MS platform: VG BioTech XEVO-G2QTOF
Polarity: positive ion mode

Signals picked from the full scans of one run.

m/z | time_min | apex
73.531 | 0.74 | 4.9e2
82.536 | 0.74 | 4.3e2
149.952 | 0.74 | 4.3e2
94.546 | 0.74 | 2.8e2
66.018 | 0.74 | 2.6e2
123.040 | 0.74 | 1.7e2
107.001 | 0.76 | 2.0e2
161.128 | 0.84 | 6.7e2
175.146 | 0.85 | 5.1e2
106.050 | 0.87 | 6.5e2
109.028 | 0.89 | 8.3e2
112.999 | 0.89 | 7.8e2
98.983 | 0.89 | 6.5e2
115.039 | 0.89 | 5.0e2
163.060 | 0.89 | 4.0e2
396.031 | 0.93 | 4.6e2
146.081 | 0.93 | 4.4e2
206.103 | 0.95 | 9.8e2
150.077 | 0.95 | 9.4e2
127.039 | 0.95 | 9.1e2
175.107 | 0.95 | 9.0e2
145.049 | 0.95 | 8.1e2
142.122 | 0.95 | 6.7e2
631.153 | 0.95 | 5.7e2
613.156 | 0.95 | 5.7e2
411.160 | 0.95 | 5.3e2
185.128 | 0.95 | 4.9e2
161.094 | 0.95 | 4.8e2
543.130 | 0.95 | 4.8e2
162.110 | 0.95 | 4.2e2
462.102 | 0.95 | 4.1e2
97.028 | 0.95 | 2.8e2
280.103 | 0.95 | 2.2e2
378.133 | 0.95 | 1.9e2
99.044 | 0.95 | 1.6e2
424.143 | 0.98 | 1.0e3
231.097 | 0.98 | 7.3e2
174.116 | 0.98 | 3.8e2
128.070 | 0.98 | 3.7e2
114.058 | 0.98 | 3.0e2
631.139 | 0.98 | 2.9e2
130.122 | 0.98 | 2.8e2
83.013 | 0.98 | 2.2e2
147.062 | 0.98 | 2.1e2
294.000 | 0.98 | 2.0e2
72.081 | 1.00 | 8.0e2
444.166 | 1.00 | 7.1e2
85.028 | 1.00 | 5.9e2
277.033 | 1.00 | 5.5e2
160.095 | 1.00 | 5.3e2
605.022 | 1.00 | 4.7e2
495.070 | 1.00 | 3.2e2
143.033 | 1.00 | 3.2e2
114.053 | 1.00 | 2.6e2
361.935 | 1.00 | 1.8e2
332.562 | 1.01 | 2.2e2
206.047 | 1.01 | 1.7e2
261.038 | 1.05 | 1.5e2
405.009 | 1.06 | 8.2e2
133.048 | 1.06 | 3.9e2
101.022 | 1.06 | 1.9e2
142.051 | 1.06 | 1.6e2
144.983 | 1.06 | 1.5e2
286.135 | 1.06 | 1.3e2
172.059 | 1.08 | 7.9e2
202.945 | 1.08 | 1.7e2
264.017 | 1.08 | 1.5e2
205.949 | 1.09 | 4.0e2
324.017 | 1.09 | 2.2e2
161.044 | 1.09 | 2.1e2
128.032 | 1.09 | 1.7e2
323.972 | 1.09 | 1.4e2
160.098 | 1.10 | 4.4e2
405.027 | 1.10 | 1.5e2
204.089 | 1.11 | 2.0e2
368.009 | 1.11 | 1.9e2
142.047 | 1.11 | 1.5e2
172.092 | 1.11 | 1.4e2
203.055 | 1.11 | 2.1e2
442.151 | 1.12 | 4.3e2
277.937 | 1.12 | 3.4e2
139.038 | 1.12 | 3.4e2
277.029 | 1.13 | 3.4e2
347.138 | 1.13 | 3.2e2
98.984 | 1.13 | 3.1e2
139.042 | 1.13 | 2.5e2
346.128 | 1.13 | 2.0e2
111.042 | 1.13 | 1.9e2
176.095 | 1.13 | 1.4e2
84.080 | 1.13 | 1.4e2
98.980 | 1.13 | 1.3e2
156.068 | 1.14 | 1.4e2
189.039 | 1.15 | 5.3e2
323.982 | 1.15 | 3.5e2
146.044 | 1.15 | 2.0e2
138.061 | 1.15 | 1.7e2
128.035 | 1.15 | 1.7e2
265.113 | 1.15 | 1.6e2
109.028 | 1.15 | 1.4e2
217.949 | 1.15 | 1.3e2
162.075 | 1.19 | 6.0e2
72.079 | 1.19 | 3.7e2
130.966 | 1.19 | 3.0e2
379.176 | 1.19 | 2.1e2
263.012 | 1.19 | 6.8e2
146.080 | 1.19 | 3.9e2
381.191 | 1.19 | 3.1e2
245.084 | 1.19 | 1.8e2
233.986 | 1.19 | 1.7e2
136.061 | 1.19 | 1.5e2
304.154 | 1.19 | 1.3e2
72.081 | 1.20 | 5.5e2
158.960 | 1.20 | 3.9e2
171.028 | 1.20 | 1.8e2
128.070 | 1.21 | 3.5e2
124.040 | 1.21 | 2.5e2
256.080 | 1.21 | 2.1e2
152.056 | 1.22 | 8.0e2
405.004 | 1.22 | 2.5e2
128.949 | 1.23 | 2.5e2
437.978 | 1.24 | 4.1e2
146.095 | 1.24 | 3.8e2
145.108 | 1.24 | 1.4e2
393.979 | 1.25 | 5.7e2
175.023 | 1.25 | 3.5e2
202.948 | 1.25 | 2.9e2
291.951 | 1.25 | 2.7e2
438.975 | 1.25 | 2.7e2
130.124 | 1.25 | 1.8e2
393.985 | 1.26 | 6.0e2
147.028 | 1.26 | 5.6e2
437.970 | 1.26 | 5.3e2
335.941 | 1.26 | 4.9e2
382.021 | 1.26 | 3.1e2
201.954 | 1.26 | 2.6e2
120.066 | 1.26 | 2.0e2
111.007 | 1.27 | 8.8e2
230.989 | 1.28 | 9.0e2
128.107 | 1.28 | 6.7e2
172.061 | 1.28 | 5.9e2
277.034 | 1.28 | 5.4e2
162.114 | 1.28 | 2.4e2
157.096 | 1.28 | 2.3e2
160.097 | 1.29 | 8.2e2
166.085 | 1.29 | 3.1e2
381.076 | 1.29 | 3.0e2
337.022 | 1.29 | 1.6e2
150.057 | 1.33 | 8.1e2
426.018 | 1.33 | 2.4e2
133.031 | 1.33 | 2.2e2
424.143 | 1.35 | 8.8e2
576.099 | 1.35 | 4.8e2
770.126 | 1.35 | 2.8e2
145.047 | 1.35 | 2.6e2
383.081 | 1.35 | 2.3e2
208.060 | 1.35 | 2.3e2
769.124 | 1.35 | 1.9e2
687.100 | 1.35 | 1.3e2
578.103 | 1.37 | 6.8e2
124.038 | 1.37 | 1.8e2
163.059 | 1.37 | 1.4e2
337.197 | 1.39 | 2.9e2
127.038 | 1.39 | 2.5e2
203.050 | 1.39 | 1.4e2
153.124 | 1.39 | 1.3e2
303.072 | 1.40 | 5.4e2
266.115 | 1.40 | 4.2e2
277.030 | 1.40 | 2.2e2
305.971 | 1.40 | 1.9e2
153.128 | 1.40 | 1.6e2
231.096 | 1.41 | 6.5e2
565.150 | 1.41 | 2.0e2
580.116 | 1.42 | 6.4e2
167.081 | 1.42 | 5.9e2
442.164 | 1.42 | 3.8e2
565.170 | 1.42 | 3.7e2
305.966 | 1.42 | 2.0e2
309.169 | 1.42 | 1.7e2
773.134 | 1.42 | 1.7e2
163.124 | 1.42 | 1.5e2
294.004 | 1.42 | 1.4e2
399.144 | 1.42 | 1.4e2
130.026 | 1.42 | 1.3e2
162.076 | 1.45 | 8.8e2
382.019 | 1.45 | 5.8e2
773.154 | 1.45 | 5.0e2
269.149 | 1.45 | 4.5e2
772.156 | 1.45 | 4.5e2
385.093 | 1.45 | 3.2e2
144.111 | 1.45 | 2.0e2
309.163 | 1.45 | 2.0e2
228.091 | 1.45 | 1.8e2
497.084 | 1.47 | 4.7e2
772.146 | 1.47 | 4.4e2
510.052 | 1.47 | 2.6e2
1036.233 | 1.47 | 1.9e2
379.167 | 1.47 | 1.5e2
509.040 | 1.48 | 2.4e2
427.005 | 1.48 | 1.9e2
581.142 | 1.48 | 1.5e2
